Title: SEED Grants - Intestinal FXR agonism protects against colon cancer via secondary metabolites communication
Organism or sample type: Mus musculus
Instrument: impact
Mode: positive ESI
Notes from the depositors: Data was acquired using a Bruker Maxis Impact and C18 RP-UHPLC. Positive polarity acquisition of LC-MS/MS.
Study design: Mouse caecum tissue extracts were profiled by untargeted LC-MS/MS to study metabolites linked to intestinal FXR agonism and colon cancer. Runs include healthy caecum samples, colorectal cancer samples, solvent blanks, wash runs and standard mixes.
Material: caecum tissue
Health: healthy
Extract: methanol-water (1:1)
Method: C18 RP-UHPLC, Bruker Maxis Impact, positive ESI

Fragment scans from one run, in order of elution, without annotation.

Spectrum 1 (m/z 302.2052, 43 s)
m/z;intensity
245.128;100
217.134;46
98.061;17
175.086;17
120.082;15
129.104;10
86.095;10
200.109;9
246.131;9
287.149;8
147.093;8
244.149;8
199.120;6
130.066;6

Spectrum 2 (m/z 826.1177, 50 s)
m/z;intensity
622.029;100
188.070;31
623.034;15
205.097;7
189.072;3
624.034;2
146.058;2

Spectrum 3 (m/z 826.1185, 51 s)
m/z;intensity
622.029;100
188.071;36
623.032;12
205.098;10
540.003;3
146.058;3
624.029;3

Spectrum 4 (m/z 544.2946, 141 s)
m/z;intensity
201.124;100
173.129;59
227.101;27
229.118;24
202.126;22
300.190;21
429.246;17
217.077;11
171.146;10
182.127;10
174.137;8
171.108;7
262.996;7
264.986;7

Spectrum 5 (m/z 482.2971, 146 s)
m/z;intensity
213.125;100
199.145;31
214.127;25
171.150;24
116.071;13
215.131;10
185.086;5
284.164;5
169.100;5
270.067;5
296.200;5
323.066;5
302.147;5
197.067;5

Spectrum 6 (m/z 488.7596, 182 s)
m/z;intensity
435.198;100
169.132;90
110.072;75
298.136;58
169.098;58
302.168;55
221.105;54
187.106;50
328.226;41
235.121;38
407.201;36
197.125;35
366.138;35
267.107;33

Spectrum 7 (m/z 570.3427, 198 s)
m/z;intensity
245.111;100
185.165;96
213.089;68
243.129;50
169.105;43
460.173;37
567.293;37
175.123;35
530.955;31
185.094;31
229.088;30
227.171;30
351.183;29
205.110;28

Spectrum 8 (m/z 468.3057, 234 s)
m/z;intensity
344.170;100
468.303;52
156.079;31
285.160;26
343.164;20
110.071;18
345.177;15
183.101;12
375.160;11
256.140;11
466.289;10
235.116;9
179.082;9
223.149;9

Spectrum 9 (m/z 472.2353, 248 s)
m/z;intensity
183.100;100
182.099;21
184.104;20
185.140;16
145.101;14
180.099;9
222.126;9
296.069;8
225.046;7
349.671;7
253.087;7
204.980;6
136.075;6
249.122;6

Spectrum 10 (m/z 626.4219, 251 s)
m/z;intensity
623.031;100
624.035;52
541.004;15
216.135;8
227.175;6
622.034;6
542.012;6
129.100;6
478.999;5
477.992;5
560.030;4
559.024;4
213.082;4
199.176;4

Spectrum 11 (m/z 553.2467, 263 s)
m/z;intensity
553.244;100
511.231;14
512.229;7
494.223;7
513.311;6
271.112;5
400.064;5
368.178;4
86.098;4
110.075;4
461.160;4
526.257;4
130.088;4
341.709;4

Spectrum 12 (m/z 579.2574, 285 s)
m/z;intensity
579.262;100
537.253;18
577.337;13
327.156;12
562.278;11
110.064;10
412.314;10
519.253;10
215.116;9
283.145;9
450.098;9
131.085;9
84.049;8
212.103;8

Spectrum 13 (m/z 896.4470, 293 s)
m/z;intensity
136.075;100
217.118;57
625.293;46
864.409;46
681.832;41
865.398;37
738.385;35
773.893;34
625.806;34
763.358;32
682.338;31
676.326;30
774.397;25
764.370;25

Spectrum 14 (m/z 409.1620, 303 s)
m/z;intensity
409.164;100
159.119;30
147.118;19
195.135;18
353.248;14
354.256;14
392.277;11
151.112;10
173.134;10
135.114;9
355.259;9
335.238;9
211.146;9
213.166;8

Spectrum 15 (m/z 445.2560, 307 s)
m/z;intensity
445.253;100
427.249;18
109.067;8
133.103;6
273.145;6
159.093;6
229.153;6
316.166;6
236.072;6
174.186;5
217.061;5
245.133;5
306.092;5
329.959;5

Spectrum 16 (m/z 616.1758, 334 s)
m/z;intensity
616.175;100
557.163;37
558.163;15
614.185;6
555.170;4
559.171;3
523.295;2
498.148;2
543.160;1
557.268;1
601.163;1
556.156;1
411.197;1
343.184;1

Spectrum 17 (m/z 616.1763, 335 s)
m/z;intensity
616.176;100
557.164;46
558.162;23
614.179;7
559.168;3
555.167;3
498.154;2
556.170;2
431.242;1
544.155;1
499.153;1
560.184;1

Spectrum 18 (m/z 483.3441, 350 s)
m/z;intensity
483.342;100
173.136;8
175.143;7
156.067;6
187.147;6
175.123;5
469.343;5
247.171;5
123.047;4
465.191;4
205.123;4
189.128;4
190.129;4
293.225;4

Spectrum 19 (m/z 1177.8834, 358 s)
m/z;intensity
357.278;100
358.282;24
375.289;14
785.592;10
339.268;6
786.595;4
376.292;4
359.286;3

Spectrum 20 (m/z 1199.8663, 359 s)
m/z;intensity
415.282;100
433.291;28
416.286;24
807.575;12
413.267;11
434.294;7
808.578;6
417.287;3
414.269;2

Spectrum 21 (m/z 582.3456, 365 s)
m/z;intensity
146.061;100
192.066;81
174.055;73
355.264;30
356.262;22
193.074;14
101.058;13
173.133;13
207.136;10
162.146;10
245.157;9
139.058;9
184.073;8
580.385;8

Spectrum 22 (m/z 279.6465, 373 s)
m/z;intensity
184.073;100
216.977;68
125.001;55
190.962;37
240.098;37
198.968;22
181.025;22
154.943;18
180.957;17
162.953;17
86.098;16
112.992;14
104.108;13
118.921;12

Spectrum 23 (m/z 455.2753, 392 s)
m/z;intensity
155.011;100
98.985;43
121.099;10
149.128;9
393.321;8
201.165;8
217.159;8
453.297;7
114.092;7
173.130;7
245.191;7
199.160;7
185.131;7
183.106;6

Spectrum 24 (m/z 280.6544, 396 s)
m/z;intensity
184.073;100
190.962;81
125.000;81
104.107;62
216.978;49
136.929;46
180.958;33
162.946;30
240.099;30
181.028;26
208.973;25
154.941;19
198.968;17
192.968;16

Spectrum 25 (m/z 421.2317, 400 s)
m/z;intensity
421.229;100
321.142;95
221.054;65
146.981;44
322.146;22
203.044;13
202.130;12
222.060;11
175.145;10
141.086;10
147.117;9
98.097;9
241.956;8
139.050;7

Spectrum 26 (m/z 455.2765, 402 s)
m/z;intensity
155.010;100
98.985;43
453.292;25
121.102;13
173.133;13
161.133;11
201.165;10
271.969;9
184.070;9
183.104;8
267.175;7
245.804;7
177.126;7
205.149;7

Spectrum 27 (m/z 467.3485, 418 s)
m/z;intensity
467.349;100
155.011;44
98.984;20
151.076;9
95.087;6
229.041;6
133.099;5
425.339;4
135.127;4
193.159;4
297.278;4
205.163;4
400.103;4
173.019;4

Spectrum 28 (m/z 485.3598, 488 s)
m/z;intensity
485.357;100
409.348;13
215.041;10
189.163;9
203.192;8
231.786;7
161.126;6
411.360;6
133.103;6
141.863;6
169.011;6
167.008;5
187.145;5
343.941;5

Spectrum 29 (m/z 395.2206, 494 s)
m/z;intensity
174.989;100
189.005;94
170.996;41
185.010;35
177.004;33
367.204;30
203.022;30
173.009;28
157.017;27
176.986;27
158.996;23
178.999;21
199.026;20
191.022;20

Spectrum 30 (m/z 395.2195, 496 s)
m/z;intensity
174.991;100
148.961;68
189.004;53
191.002;42
161.011;41
199.027;41
170.995;36
116.977;35
185.011;34
177.006;31
143.000;26
203.023;25
205.017;25
176.985;24

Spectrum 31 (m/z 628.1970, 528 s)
m/z;intensity
355.070;100
299.063;54
223.063;38
225.043;23
285.011;21
356.068;19
303.020;19
357.065;16
300.066;16
359.027;14
371.097;14
224.063;12
281.052;11
301.064;9

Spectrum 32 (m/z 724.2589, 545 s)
m/z;intensity
683.232;100
684.233;48
685.231;45
686.226;11
400.098;7
667.193;7
627.151;6
687.244;5
184.917;4
245.128;4
319.151;4
352.286;4
701.264;4
701.220;3

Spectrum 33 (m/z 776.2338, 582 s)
m/z;intensity
355.072;100
299.061;57
223.065;44
285.008;32
359.028;30
356.071;26
373.079;25
429.086;25
341.019;23
266.999;21
371.102;19
281.051;17
167.054;13
415.042;13

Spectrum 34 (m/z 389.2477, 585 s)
m/z;intensity
389.249;100
387.237;30
387.267;14
147.117;10
103.052;7
184.890;6
187.063;6
319.124;6
224.024;5
149.023;5
149.989;5
284.975;5

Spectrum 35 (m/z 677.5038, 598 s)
m/z;intensity
677.502;100
590.470;16
435.286;14
348.244;8
128.032;5
436.269;5
308.047;5
399.806;5
591.487;5
190.897;4
349.196;4
290.820;4
572.474;4
315.094;4

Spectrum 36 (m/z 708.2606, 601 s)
m/z;intensity
667.236;100
669.234;55
668.239;42
685.250;18
651.206;12
670.239;12
671.244;9
433.110;8
671.208;7
667.730;6
190.904;5
184.890;5
315.055;5
653.199;5

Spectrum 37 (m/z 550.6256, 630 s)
m/z;intensity
550.627;100
298.346;4
80.947;4
216.920;3
270.982;3
204.124;3
383.134;3
412.981;3
293.204;3
493.040;2
255.228;2
158.018;2
334.957;2
170.082;2

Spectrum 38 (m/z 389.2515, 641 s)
m/z;intensity
389.251;100
387.227;18
387.270;17
132.987;8
174.050;7
300.060;6
323.322;6
191.024;6
187.123;6
162.016;5

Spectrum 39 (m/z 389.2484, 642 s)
m/z;intensity
389.250;100
387.268;19
272.158;8
331.250;8
107.966;7
98.100;7
269.935;7
145.082;7
255.126;6
273.173;6
166.088;5
184.892;5
163.918;5
312.063;5

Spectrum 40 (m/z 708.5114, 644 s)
m/z;intensity
551.328;100
607.390;95
495.266;93
663.456;53
608.394;52
552.325;39
664.456;36
496.268;25
706.811;16
706.484;16
439.207;15
706.148;15
497.269;8
553.336;7

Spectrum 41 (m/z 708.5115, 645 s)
m/z;intensity
551.328;100
495.264;78
607.390;73
663.452;49
496.269;28
439.203;24
608.396;22
664.460;21
552.333;20
706.477;14
497.269;9
665.454;7
440.206;6
706.145;6

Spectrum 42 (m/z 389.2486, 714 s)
m/z;intensity
389.251;100
387.236;22
214.994;8
332.233;7
341.193;6
203.114;5
212.023;5
331.214;5
306.121;5

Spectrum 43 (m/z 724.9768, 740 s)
m/z;intensity
701.962;100
703.958;45
683.950;24
711.955;16
702.960;14
582.011;8
681.955;8
602.022;7
685.949;7
724.972;6
684.959;5
639.943;4
637.957;4
713.947;3

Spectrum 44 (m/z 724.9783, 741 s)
m/z;intensity
701.961;100
703.961;47
702.961;25
683.952;23
711.956;16
681.954;15
582.020;13
602.018;12
713.946;10
724.976;9
704.966;8
685.948;7
663.939;6
684.960;6

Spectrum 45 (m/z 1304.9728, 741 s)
m/z;intensity
701.962;100
703.961;43
683.952;20
1304.967;19
702.965;15
711.957;11
685.949;8
681.952;6
713.953;5
684.950;3
712.973;2
1300.077;2
290.911;2
